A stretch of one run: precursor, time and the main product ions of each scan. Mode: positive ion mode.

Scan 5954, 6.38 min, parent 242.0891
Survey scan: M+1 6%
86.100 (100);
184.078 (59);
137.007 (53);
166.068 (42);
104.109 (36);
125.004 (28);
60.084 (12);
106.994 (9);
71.075 (8);
165.004 (6);
98.980 (5);
242.092 (5)

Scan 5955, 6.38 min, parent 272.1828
70.066 (100);
112.090 (15);
175.122 (15);
116.078 (12);
184.080 (12);
106.989 (9);
125.001 (9);
151.051 (9);
166.075 (9);
181.998 (9);
195.119 (9);
213.129 (9);
238.127 (9);
255.152 (9);
60.060 (6);
75.027 (6);
86.101 (6);
98.059 (6)

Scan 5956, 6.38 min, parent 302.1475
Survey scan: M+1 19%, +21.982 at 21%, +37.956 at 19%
86.063 (100);
143.086 (64);
132.068 (20);
245.119 (19);
171.078 (9);
70.065 (4);
285.113 (4)

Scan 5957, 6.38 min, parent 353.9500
285.910 (100);
340.930 (34);
341.929 (31);
313.916 (22);
312.926 (13);
86.062 (10);
143.087 (10);
59.052 (7);
62.930 (7);
132.072 (7);
207.990 (7);
331.926 (7)

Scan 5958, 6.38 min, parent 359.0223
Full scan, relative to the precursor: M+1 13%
143.084 (100);
247.101 (80);
313.010 (73);
359.024 (69);
298.998 (58);
269.020 (45);
160.065 (40);
116.074 (22);
199.958 (22);
201.097 (22);
255.008 (22);
70.066 (15);
86.065 (15);
102.063 (15);
113.111 (15);
132.080 (15);
157.106 (15);
184.075 (15)

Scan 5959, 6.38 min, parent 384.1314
252.081 (100);
162.082 (6);
234.069 (5)

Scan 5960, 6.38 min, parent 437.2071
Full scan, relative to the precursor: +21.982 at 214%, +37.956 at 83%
126.058 (100);
252.086 (91);
234.116 (47);
216.104 (44);
217.087 (36);
84.045 (26);
204.091 (26);
130.051 (16);
120.068 (12);
138.061 (12);
192.061 (12);
200.062 (12);
206.078 (12);
384.139 (12);
87.056 (8);
154.054 (8);
168.071 (8);
171.082 (8)

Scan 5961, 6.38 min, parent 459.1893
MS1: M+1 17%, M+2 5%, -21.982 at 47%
459.189 (100);
339.144 (15);
243.108 (12);
358.130 (11);
441.180 (7);
397.191 (5);
239.077 (5);
226.082 (4);
123.060 (3);
277.139 (3);
312.121 (3);
415.156 (3);
115.087 (2);
126.054 (2);
143.035 (2);
256.105 (2);
340.136 (2);
344.199 (2)

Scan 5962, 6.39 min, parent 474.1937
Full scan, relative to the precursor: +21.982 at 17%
327.135 (100)

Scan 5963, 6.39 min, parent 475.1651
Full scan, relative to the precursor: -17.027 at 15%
328.137 (100);
327.135 (69);
475.166 (42);
346.145 (11);
345.141 (6)

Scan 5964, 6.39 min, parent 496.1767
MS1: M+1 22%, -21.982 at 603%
496.179 (100);
367.133 (24);
328.137 (10);
349.105 (6);
475.172 (6);
327.142 (4);
453.174 (4);
478.161 (4);
176.103 (2);
187.059 (2);
213.127 (2);
225.170 (2);
227.841 (2);
265.125 (2);
282.034 (2);
315.367 (2);
324.120 (2);
332.026 (2)

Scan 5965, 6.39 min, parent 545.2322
327.130 (100);
501.327 (17);
347.246 (13);
456.174 (13);
496.167 (13);
129.109 (8);
243.145 (8);
260.205 (8);
367.133 (8);
371.251 (8);
374.053 (8);
428.275 (8);
527.361 (8);
528.414 (8);
157.097 (4);
159.081 (4);
169.102 (4);
171.124 (4)

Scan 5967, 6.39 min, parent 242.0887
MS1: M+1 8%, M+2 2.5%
86.100 (100);
184.078 (82);
166.069 (63);
137.006 (59);
104.112 (40);
125.004 (34);
106.992 (24);
71.076 (17);
60.084 (13);
165.003 (6);
242.086 (6);
98.981 (4);
183.014 (4)

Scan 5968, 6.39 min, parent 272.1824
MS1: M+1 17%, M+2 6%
70.065 (100);
184.077 (19);
116.075 (14);
175.131 (13);
255.154 (13);
112.088 (10);
151.051 (10);
178.991 (10);
181.991 (10);
60.057 (8);
86.102 (8);
158.095 (8);
168.007 (8);
196.102 (8);
213.131 (8);
238.129 (8);
254.167 (8);
75.033 (5)

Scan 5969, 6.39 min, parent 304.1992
304.197 (100);
128.039 (73);
201.037 (61);
84.086 (49);
113.064 (37);
156.073 (37);
173.098 (37);
70.064 (25);
74.008 (25);
127.125 (25);
129.067 (25);
130.096 (25);
132.017 (25);
133.101 (25);
143.998 (25);
184.088 (25);
110.022 (12);
112.115 (12)

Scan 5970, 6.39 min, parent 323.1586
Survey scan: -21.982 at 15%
177.039 (100);
130.054 (51);
126.059 (30);
138.059 (19);
181.069 (19);
185.043 (19);
296.823 (19);
92.023 (16);
131.050 (16);
288.082 (16);
84.044 (12);
129.067 (12);
144.069 (12);
149.044 (12);
151.867 (12);
160.015 (12);
198.083 (12);
207.875 (12)

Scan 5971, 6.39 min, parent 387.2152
387.216 (100);
346.056 (43);
46.067 (33);
123.059 (33);
116.075 (25);
136.024 (25);
217.004 (25);
69.034 (17);
70.065 (17);
87.046 (17);
97.032 (17);
143.040 (17);
169.139 (17);
173.008 (17);
177.039 (17);
185.066 (17);
199.077 (17);
202.088 (17)

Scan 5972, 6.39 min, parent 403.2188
70.066 (100);
403.225 (63);
159.083 (44);
171.117 (44);
199.113 (44);
175.127 (33);
112.085 (22);
114.061 (22);
215.139 (22);
253.169 (22);
255.114 (22);
272.148 (22);
273.141 (22);
306.139 (22);
314.175 (22);
386.180 (22);
387.216 (22);
115.057 (11)

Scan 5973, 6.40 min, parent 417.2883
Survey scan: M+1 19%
417.286 (100);
189.164 (17);
130.089 (8);
86.097 (5);
201.128 (3);
84.083 (2);
60.085 (1);
229.122 (1);
245.128 (1);
290.180 (1);
399.267 (1);
287.171 (1);
132.068 (1);
175.148 (1);
304.175 (1)

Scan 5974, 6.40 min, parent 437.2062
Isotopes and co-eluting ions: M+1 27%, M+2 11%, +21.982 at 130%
417.286 (100);
126.058 (70);
217.085 (40);
216.106 (34);
234.114 (24);
189.164 (17);
204.097 (17);
130.052 (13);
84.045 (10);
87.056 (10);
186.080 (10);
345.105 (10);
70.032 (7);
120.073 (7);
133.065 (7);
157.062 (7);
168.066 (7);
171.083 (7)

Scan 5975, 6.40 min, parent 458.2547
361.198 (100);
197.111 (48);
343.196 (48);
70.065 (29);
244.097 (29);
440.126 (29);
116.072 (19);
126.058 (19);
157.085 (19);
204.095 (19);
213.133 (19);
219.108 (19);
234.114 (19);
315.177 (19);
326.159 (19);
360.146 (19);
398.220 (19);
399.211 (19)

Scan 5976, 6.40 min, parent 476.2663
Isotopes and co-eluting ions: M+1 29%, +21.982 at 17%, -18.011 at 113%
329.136 (100);
458.265 (89);
327.137 (54);
89.061 (36);
91.039 (36);
112.091 (36);
134.056 (36);
141.034 (36);
158.097 (36);
213.101 (36);
229.139 (36);
246.163 (36);
274.148 (36);
284.136 (36);
328.142 (36);
330.195 (36);
347.149 (36);
357.025 (36)

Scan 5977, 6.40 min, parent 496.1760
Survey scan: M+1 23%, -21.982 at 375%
496.173 (100);
367.119 (26);
476.254 (16);
349.118 (8);
428.168 (5);
70.070 (3);
79.031 (3);
89.069 (3);
110.885 (3);
114.051 (3);
156.080 (3);
234.939 (3);
241.974 (3);
267.161 (3);
305.070 (3);
323.000 (3);
324.122 (3);
327.125 (3)

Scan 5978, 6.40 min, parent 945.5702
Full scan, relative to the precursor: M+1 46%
945.568 (100);
496.164 (12);
456.426 (6);
524.210 (6);
684.652 (6);
186.130 (3);
200.856 (3);
225.911 (3);
244.730 (3);
258.151 (3);
270.128 (3);
288.082 (3);
330.093 (3);
348.158 (3);
349.160 (3);
367.136 (3);
379.671 (3);
429.885 (3)

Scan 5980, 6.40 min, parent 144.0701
55.018 (100);
58.980 (67);
70.071 (67);
47.936 (33);
57.036 (33);
58.068 (33);
98.065 (33);
113.038 (33);
139.848 (33);
42.065 (29);
43.028 (29);
43.956 (29);
45.942 (29);
48.998 (29);
53.040 (29);
59.081 (29);
59.987 (29);
62.035 (29)

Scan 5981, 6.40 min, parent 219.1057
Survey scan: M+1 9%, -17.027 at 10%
84.048 (100);
156.068 (16);
44.049 (14);
98.977 (14);
56.050 (8);
86.036 (8);
102.056 (8);
70.065 (5);
90.060 (5);
130.057 (5);
146.061 (5)

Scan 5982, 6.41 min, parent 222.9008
209.874 (100);
153.866 (80);
64.928 (60);
41.039 (40);
67.060 (40);
84.050 (40);
88.027 (40);
98.978 (40);
112.056 (40);
120.084 (40);
181.871 (40);
62.934 (20);
70.069 (20);
92.049 (20);
99.979 (20);
121.025 (20);
129.093 (20);
130.072 (20)

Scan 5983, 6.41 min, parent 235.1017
74.061 (100);
84.083 (37);
151.867 (37);
179.877 (37);
207.885 (37);
56.052 (24);
70.065 (24);
102.054 (24);
120.068 (24);
152.872 (24);
174.095 (24);
44.052 (12);
45.036 (12);
59.052 (12);
60.061 (12);
62.935 (12);
81.038 (12);
83.048 (12)

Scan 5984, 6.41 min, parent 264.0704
70.069 (100);
81.036 (100);
86.098 (100);
101.066 (100);
102.969 (100);
136.071 (100);
146.989 (100);
206.065 (100);
44.049 (50);
72.084 (50);
84.044 (50);
116.021 (50);
126.047 (50);
133.031 (50);
135.045 (50);
155.034 (50);
182.129 (50);
186.973 (50)

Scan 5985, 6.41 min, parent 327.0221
98.988 (100);
193.980 (20);
300.814 (12);
70.069 (8);
121.031 (8);
149.992 (8);
196.181 (8);
251.062 (8)

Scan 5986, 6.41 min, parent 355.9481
287.903 (100);
342.928 (55);
315.906 (33);
343.928 (33);
314.918 (25);
227.044 (17);
272.960 (17);
281.043 (17);
56.050 (8);
64.929 (8);
70.066 (8);
76.041 (8);
84.044 (8);
86.061 (8);
104.107 (8);
124.007 (8);
130.060 (8);
135.065 (8)

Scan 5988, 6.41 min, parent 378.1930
361.201 (100);
158.099 (51);
223.112 (43);
215.116 (25);
100.052 (24);
175.120 (18);
112.087 (13);
115.090 (13);
116.072 (13);
172.118 (13);
70.067 (11);
110.077 (11);
173.098 (11);
343.188 (11);
127.055 (8);
130.052 (8);
134.101 (8);
169.066 (8)

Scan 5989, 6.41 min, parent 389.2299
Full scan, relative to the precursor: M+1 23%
175.125 (100);
389.232 (78);
274.201 (39);
215.112 (31);
70.067 (24);
72.082 (16);
111.046 (16);
112.087 (16);
129.069 (16);
130.065 (16);
132.872 (16);
158.104 (16);
171.118 (16);
187.121 (16);
223.121 (16);
142.101 (8);
147.123 (8);
148.160 (8)

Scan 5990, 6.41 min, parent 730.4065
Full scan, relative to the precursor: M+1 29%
730.397 (100);
389.221 (18);
57.052 (6);
110.145 (6);
126.157 (6);
128.871 (6);
184.082 (6);
187.105 (6);
188.097 (6);
214.144 (6);
236.777 (6);
267.754 (6);
274.201 (6);
295.304 (6);
304.045 (6);
304.820 (6);
326.167 (6);
337.141 (6)

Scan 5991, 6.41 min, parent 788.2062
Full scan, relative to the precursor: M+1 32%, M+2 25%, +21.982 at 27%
788.208 (100);
348.090 (52);
730.413 (52);
361.152 (34);
562.669 (34);
67.991 (17);
85.892 (17);
134.871 (17);
136.075 (17);
217.081 (17);
223.226 (17);
229.052 (17);
232.862 (17);
259.075 (17);
276.269 (17);
285.141 (17);
285.302 (17);
298.071 (17)

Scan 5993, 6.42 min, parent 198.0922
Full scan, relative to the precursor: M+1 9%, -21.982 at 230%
98.981 (100);
138.071 (25);
153.072 (25);
41.008 (12);
54.988 (12);
58.024 (12);
71.953 (12);
81.042 (12);
89.043 (12);
96.060 (12);
97.064 (12);
98.063 (12);
136.017 (12);
139.083 (12);
170.067 (12);
189.938 (12);
48.944 (11);
49.906 (11)

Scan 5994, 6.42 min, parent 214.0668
70.070 (100);
71.070 (60);
56.964 (40);
84.081 (40);
105.986 (40);
168.082 (40);
66.986 (20);
72.083 (20);
82.982 (20);
95.089 (20);
98.980 (20);
110.068 (20);
110.984 (20);
111.961 (20);
113.028 (20);
115.067 (20);
121.053 (20);
128.984 (20)

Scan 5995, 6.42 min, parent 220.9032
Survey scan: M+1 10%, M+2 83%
151.867 (100);
207.883 (90);
204.119 (81);
189.097 (67);
132.052 (40);
179.881 (40);
62.934 (27);
87.044 (27);
88.041 (27);
112.045 (27);
137.088 (27);
138.067 (27);
158.066 (27);
163.817 (27);
83.931 (13);
109.093 (13);
111.066 (13);
117.063 (13)

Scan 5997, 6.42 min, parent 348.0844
136.065 (100);
98.987 (5)

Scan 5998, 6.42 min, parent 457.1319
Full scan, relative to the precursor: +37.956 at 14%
439.125 (100);
359.153 (70);
243.095 (51);
457.135 (37);
414.120 (30);
99.047 (24);
136.068 (24);
156.081 (24);
341.135 (24);
70.069 (18);
377.161 (18);
396.125 (18);
421.122 (18);
430.868 (18);
81.036 (12);
110.079 (12);
119.039 (12);
197.111 (12)

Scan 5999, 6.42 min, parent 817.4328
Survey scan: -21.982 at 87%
817.427 (100);
267.968 (40);
375.014 (40);
569.269 (40);
575.291 (40);
627.340 (40);
666.266 (40);
773.471 (40);
799.442 (40);
809.403 (40);
283.203 (20);
365.713 (20);
375.430 (20);
376.147 (20);
377.022 (20);
378.139 (20);
381.437 (20);
385.739 (20)

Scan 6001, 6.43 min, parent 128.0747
55.058 (100);
82.072 (60);
44.049 (20);
54.036 (20);
62.970 (20);
69.038 (20);
85.064 (20);
95.054 (20);
103.900 (20);
40.976 (17);
42.059 (17);
46.002 (17);
47.076 (17);
51.025 (17);
56.013 (17);
59.062 (17);
64.900 (17);
65.996 (17)

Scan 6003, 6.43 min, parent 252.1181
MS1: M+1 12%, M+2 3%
84.045 (100);
114.058 (77);
206.106 (59);
104.075 (37);
69.034 (19);
98.065 (19);
142.056 (19);
188.097 (19);
85.030 (15);
87.047 (15);
96.049 (15);
124.079 (15);
130.054 (15);
170.087 (15);
68.050 (12);
102.059 (12);
110.065 (12);
116.075 (12)

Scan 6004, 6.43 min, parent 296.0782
104.109 (100);
46.067 (80);
86.096 (80);
149.032 (80);
59.051 (40);
64.001 (40);
116.074 (40);
176.045 (40);
223.987 (40);
248.777 (40);
60.064 (20);
71.075 (20);
84.048 (20);
85.031 (20);
99.131 (20);
106.934 (20);
110.070 (20);
124.096 (20)

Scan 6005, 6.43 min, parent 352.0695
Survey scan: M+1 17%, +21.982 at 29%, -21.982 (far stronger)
307.040 (100);
223.024 (86);
301.046 (62);
335.047 (55);
227.055 (44);
352.069 (44);
173.032 (33);
205.999 (33);
245.064 (33);
273.053 (33);
288.061 (33);
84.047 (22);
98.987 (22);
111.046 (22);
120.010 (22);
150.984 (22);
187.050 (22);
189.033 (22)

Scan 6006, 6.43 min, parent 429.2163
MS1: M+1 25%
70.066 (100);
314.158 (100);
116.075 (80);
296.133 (80);
171.120 (60);
189.093 (40);
199.121 (40);
204.150 (40);
213.091 (40);
231.112 (40);
300.062 (40);
332.157 (40);
352.071 (40);
369.048 (40);
42.946 (20);
72.953 (20);
85.030 (20);
94.090 (20)

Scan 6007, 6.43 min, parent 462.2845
341.018 (100);
462.288 (100);
73.049 (40);
120.070 (40);
129.107 (40);
147.070 (40);
314.151 (40);
359.049 (40);
429.096 (40);
445.254 (40);
46.941 (20);
53.074 (20);
70.071 (20);
82.901 (20);
112.096 (20);
116.075 (20);
122.923 (20);
137.073 (20)

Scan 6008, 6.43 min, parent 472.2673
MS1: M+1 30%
472.267 (100);
129.107 (64);
375.204 (20);
84.083 (13);
157.111 (13);
183.081 (13);
211.134 (13);
276.139 (13);
357.203 (13);
437.248 (13);
455.286 (13);
462.288 (13);
55.056 (7);
70.070 (7);
115.081 (7);
116.069 (7);
132.937 (7);
134.856 (7)

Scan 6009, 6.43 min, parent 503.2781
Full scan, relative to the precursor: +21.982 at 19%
472.285 (100);
240.115 (75);
258.117 (75);
70.068 (50);
105.058 (50);
115.090 (50);
129.105 (50);
147.117 (50);
244.150 (50);
246.190 (50);
329.195 (50);
357.200 (50);
429.230 (50);
454.306 (50);
485.290 (50);
101.073 (25);
140.006 (25);
172.111 (25)

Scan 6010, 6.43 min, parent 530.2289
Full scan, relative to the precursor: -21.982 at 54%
530.222 (100);
429.181 (25);
503.289 (18);
330.088 (12);
338.071 (12);
40.065 (6);
42.980 (6);
86.123 (6);
119.950 (6);
136.070 (6);
140.894 (6);
193.974 (6);
211.181 (6);
223.039 (6);
227.112 (6);
230.130 (6);
252.093 (6);
264.110 (6)

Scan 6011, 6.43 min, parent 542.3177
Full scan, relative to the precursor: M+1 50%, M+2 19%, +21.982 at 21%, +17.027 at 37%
542.315 (100);
244.181 (15);
407.223 (15);
530.235 (15);
136.068 (10);
226.162 (10);
348.080 (10);
524.114 (10);
539.919 (10);
44.034 (5);
74.980 (5);
84.084 (5);
110.068 (5);
154.973 (5);
220.198 (5);
240.237 (5);
242.123 (5);
248.187 (5)

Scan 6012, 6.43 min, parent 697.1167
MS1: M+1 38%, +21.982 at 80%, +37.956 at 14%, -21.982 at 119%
697.108 (100);
680.148 (34);
390.021 (27);
568.066 (16);
679.096 (16);
330.090 (11);
349.093 (11);
352.074 (11);
542.335 (11);
545.097 (11);
548.278 (11);
165.841 (5);
180.895 (5);
181.056 (5);
191.806 (5);
199.101 (5);
225.023 (5);
233.090 (5)

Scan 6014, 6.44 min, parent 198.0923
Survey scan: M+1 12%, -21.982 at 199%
98.980 (100);
110.065 (11);
56.049 (6);
57.076 (6);
96.054 (6);
96.970 (6);
107.056 (6);
108.046 (6);
124.038 (6);
125.045 (6);
126.132 (6);
134.010 (6);
138.069 (6);
151.938 (6);
153.077 (6);
76.907 (5);
118.879 (5);
124.167 (5)

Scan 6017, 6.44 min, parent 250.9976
223.984 (100);
196.973 (60);
84.048 (21);
153.864 (21);
130.062 (16);
209.874 (16);
59.050 (12);
124.079 (12);
69.037 (8);
70.063 (8);
114.061 (8);
152.077 (8);
181.871 (8);
216.092 (8);
62.928 (4);
64.929 (4);
71.082 (4);
76.025 (4)

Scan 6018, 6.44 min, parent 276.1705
84.081 (100);
130.088 (47);
60.044 (41);
175.124 (38);
129.109 (37);
146.084 (24);
70.067 (22);
102.058 (20);
100.078 (18);
74.061 (17);
158.099 (13);
116.074 (11);
199.115 (10);
147.120 (10);
173.099 (6);
112.093 (5);
115.085 (5);
126.096 (5)

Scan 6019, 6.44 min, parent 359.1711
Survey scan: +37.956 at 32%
86.061 (100);
143.087 (99);
189.096 (48);
130.088 (36);
171.091 (36);
74.060 (24);
84.088 (24);
123.062 (24);
175.127 (24);
179.134 (24);
261.138 (24);
300.098 (24);
302.156 (24);
54.932 (12);
56.065 (12);
70.067 (12);
102.063 (12);
104.047 (12)

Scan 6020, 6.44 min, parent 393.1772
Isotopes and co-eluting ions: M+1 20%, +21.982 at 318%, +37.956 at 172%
126.056 (100);
156.031 (37);
173.060 (34);
84.047 (29);
186.082 (24);
204.097 (20);
190.091 (15);
87.057 (10);
110.027 (10);
125.077 (10);
138.065 (10);
226.124 (10);
280.102 (10);
58.974 (5);
70.066 (5);
72.068 (5);
83.069 (5);
85.017 (5)

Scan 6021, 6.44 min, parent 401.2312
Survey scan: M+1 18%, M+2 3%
401.232 (100);
116.074 (27);
304.172 (24);
286.162 (24);
70.067 (20);
112.090 (16);
255.156 (15);
115.090 (11);
130.052 (9);
140.089 (7);
258.167 (7);
383.225 (6);
102.057 (5);
251.118 (4);
342.179 (4);
353.206 (3);
158.095 (3);
268.147 (2)

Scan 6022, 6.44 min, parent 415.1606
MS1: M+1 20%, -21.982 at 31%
415.159 (100);
295.108 (27);
401.229 (22);
123.054 (10);
243.101 (8);
286.162 (8);
304.177 (5);
226.080 (5);
143.034 (4);
195.046 (3);
397.158 (3);
70.067 (3);
116.071 (3);
212.076 (3);
225.092 (3);
358.141 (3);
398.147 (3);
115.088 (2)

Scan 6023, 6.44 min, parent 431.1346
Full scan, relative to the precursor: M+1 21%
431.136 (100);
415.153 (42);
295.111 (15);
243.097 (7);
260.187 (7);
311.086 (7);
58.965 (4);
63.008 (4);
70.065 (4);
73.890 (4);
104.092 (4);
136.070 (4);
140.124 (4);
142.945 (4);
168.901 (4);
179.135 (4);
195.905 (4);
200.139 (4)

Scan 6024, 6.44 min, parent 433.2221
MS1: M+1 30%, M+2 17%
40.962 (100);
175.133 (100);
70.069 (67);
112.091 (67);
116.077 (67);
185.102 (67);
254.044 (67);
273.141 (67);
284.188 (67);
415.199 (67);
431.186 (67);
42.053 (33);
43.977 (33);
55.024 (33);
114.040 (33);
120.951 (33);
134.974 (33);
147.828 (33)

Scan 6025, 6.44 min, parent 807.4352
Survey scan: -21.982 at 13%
807.444 (100);
557.285 (11);
433.216 (6);
587.390 (6);
717.289 (6);
178.050 (3);
198.051 (3);
212.080 (3);
215.143 (3);
217.962 (3);
219.017 (3);
226.084 (3);
231.828 (3);
238.163 (3);
272.883 (3);
279.977 (3);
303.886 (3);
318.778 (3)

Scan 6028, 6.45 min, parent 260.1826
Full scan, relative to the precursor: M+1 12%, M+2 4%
70.066 (100);
98.977 (30);
104.109 (25);
173.097 (20);
71.063 (19);
86.098 (14);
215.120 (13);
106.116 (12);
172.111 (12);
46.064 (10);
114.070 (10);
115.088 (10);
156.072 (10);
260.182 (10);
88.091 (8);
125.009 (8);
127.011 (8);
129.109 (8)

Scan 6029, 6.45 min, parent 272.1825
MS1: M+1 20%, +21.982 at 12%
70.066 (100);
175.124 (41);
116.075 (33);
195.078 (21);
75.031 (13);
112.093 (13);
153.070 (13);
178.994 (13);
199.107 (13);
213.097 (13);
255.154 (13);
60.058 (8);
96.082 (8);
98.065 (8);
115.091 (8);
125.073 (8);
143.045 (8);
152.082 (8)

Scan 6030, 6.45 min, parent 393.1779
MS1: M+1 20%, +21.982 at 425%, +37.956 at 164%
126.059 (100);
173.062 (37);
84.048 (18);
156.037 (14);
190.091 (14);
70.065 (11);
204.095 (11);
72.080 (7);
75.025 (7);
110.031 (7);
125.075 (7);
131.053 (7);
138.062 (7);
149.023 (7);
172.078 (7);
246.077 (7);
291.105 (7);
362.666 (7)

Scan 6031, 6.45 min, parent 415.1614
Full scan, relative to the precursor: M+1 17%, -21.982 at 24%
415.162 (100);
295.111 (50);
123.056 (10);
398.130 (7);
243.103 (6);
397.152 (5);
143.040 (4);
195.044 (4);
212.078 (3);
358.136 (3);
84.045 (2);
220.073 (2);
225.094 (2);
226.086 (2);
269.082 (2);
312.133 (2);
340.115 (2);
380.117 (2)

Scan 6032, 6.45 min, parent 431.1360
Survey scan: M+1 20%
431.130 (100);
415.156 (66);
295.118 (16);
398.136 (16);
311.089 (10);
332.315 (10);
397.152 (10);
404.863 (10);
413.182 (10);
124.168 (5);
143.032 (5);
147.069 (5);
156.015 (5);
161.007 (5);
194.950 (5);
198.075 (5);
209.865 (5);
212.064 (5)

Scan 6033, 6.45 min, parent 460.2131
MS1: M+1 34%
313.157 (100);
180.090 (13);
70.069 (8);
84.084 (8);
129.104 (8);
194.113 (8);
256.105 (8);
362.008 (8);
431.139 (8);
74.066 (4);
86.098 (4);
101.046 (4);
102.074 (4);
107.853 (4);
119.086 (4);
148.086 (4);
151.956 (4);
163.068 (4)

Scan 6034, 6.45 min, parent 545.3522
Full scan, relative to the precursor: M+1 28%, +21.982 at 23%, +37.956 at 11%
545.346 (100);
527.345 (19);
313.155 (11);
347.251 (11);
332.174 (8);
501.339 (8);
155.094 (5);
171.120 (5);
199.117 (5);
260.212 (5);
329.238 (5);
356.069 (5);
371.237 (5);
381.241 (5);
399.244 (5);
426.253 (5);
444.299 (5);
163.100 (3)

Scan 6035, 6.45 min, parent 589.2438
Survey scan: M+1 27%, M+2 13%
180.092 (100);
509.091 (11);
527.113 (11);
545.353 (11);
386.211 (7);
104.112 (4);
280.106 (4);
415.233 (4);
545.225 (4);
553.284 (4)

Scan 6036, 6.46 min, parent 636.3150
636.312 (100);
180.096 (9);
619.158 (6);
136.871 (3);
158.094 (3);
175.023 (3);
183.092 (3);
197.176 (3);
229.133 (3);
241.070 (3);
252.260 (3);
267.149 (3);
277.848 (3);
291.304 (3);
308.697 (3);
309.218 (3);
324.175 (3);
326.190 (3)

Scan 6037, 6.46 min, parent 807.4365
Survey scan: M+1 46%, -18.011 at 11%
807.424 (100);
636.305 (8);
557.295 (5);
359.174 (3);
374.053 (3);
417.691 (3);
465.781 (3);
804.930 (3);
178.063 (2);
180.923 (2);
186.182 (2);
224.984 (2);
261.263 (2);
262.108 (2);
267.797 (2);
273.013 (2);
305.168 (2);
317.267 (2)

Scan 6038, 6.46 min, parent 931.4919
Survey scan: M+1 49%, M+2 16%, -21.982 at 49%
931.494 (100);
807.424 (13);
228.162 (3);
302.858 (3);
610.697 (3);
846.739 (3);
905.467 (3);
153.977 (1);
182.046 (1);
266.819 (1);
288.712 (1);
293.825 (1);
314.297 (1);
330.085 (1);
343.316 (1);
374.048 (1);
391.654 (1);
423.797 (1)

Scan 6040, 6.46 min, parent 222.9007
88.023 (100);
149.028 (75);
134.036 (50);
153.864 (50);
207.039 (50);
209.880 (50);
41.958 (25);
62.930 (25);
72.039 (25);
84.084 (25);
84.946 (25);
98.984 (25);
112.054 (25);
113.062 (25);
116.987 (25);
123.056 (25);
127.136 (25);
134.163 (25)

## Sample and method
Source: Homo sapiens
MS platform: ABI Sciex 6600 TripleTOF
Study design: Untargeted metabolomics of MCF-7 breast cancer cells comparing control cells with YEATS4 knockdown cells. The study tests how this histone crotonylation reader affects fatty acid metabolism. Pooled QC samples were also run.
Strain: MCF-7
Genotype: YEATS4 knockdown
Material: breast cancer cells
Sample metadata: chromatography: Reversed phase; ACQUITY UPLC BEH Amide (100 x 2.1mm,1.7um)
Project: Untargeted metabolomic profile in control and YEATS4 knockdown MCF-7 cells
